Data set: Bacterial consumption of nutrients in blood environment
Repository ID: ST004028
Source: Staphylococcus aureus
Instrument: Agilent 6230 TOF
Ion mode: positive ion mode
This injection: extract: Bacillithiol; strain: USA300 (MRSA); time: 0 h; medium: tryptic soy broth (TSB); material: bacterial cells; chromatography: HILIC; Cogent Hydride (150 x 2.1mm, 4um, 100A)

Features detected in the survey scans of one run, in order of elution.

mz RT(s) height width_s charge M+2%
291.118 862 7.1e3 24 - -
204.022 863 1.2e4 13 - -
399.249 863 9.2e3 14 - -
191.065 863 8.8e3 11 - -
272.095 863 8.8e3 53 - -
218.154 863 7.6e3 28 - -
336.323 863 7.5e3 22 - -
203.060 864 1.6e4 20 - -
499.313 864 7.3e3 58 - -
453.218 864 7.1e3 40 - -
127.044 865 3.5e4 74 - -
293.148 865 2.3e4 21 - -
235.120 865 1.8e4 28 - -
252.222 865 1.4e4 24 - -
262.080 865 1.2e4 7 - -
193.156 865 7.2e3 44 - -
235.124 866 1.8e4 11 - -
309.147 866 1.2e4 10 - -
232.103 866 1.0e4 18 - -
290.232 866 9.3e3 17 - -
296.262 866 9.1e3 38 - -
296.165 866 8.4e3 16 - -
381.214 866 8.1e3 20 - -
218.051 866 7.7e3 6 - -
268.196 866 7.1e3 22 - -
86.093 866 6.9e3 288 - -
236.141 866 6.9e3 9 - -
200.029 867 9.3e3 18 - -
254.110 868 7.9e3 20 - -
98.095 868 7.6e3 32 - -
295.261 869 2.6e4 32 - -
225.208 869 1.1e4 7 - -
158.997 869 1.0e4 9 - -
222.111 869 1.0e4 7 - -
223.098 870 1.7e4 13 - -
219.058 870 9.0e3 39 - -
76.035 871 1.5e4 11 - -
191.065 871 9.4e3 27 - -
278.212 872 2.3e4 23 - -
228.098 872 2.2e4 15 - -
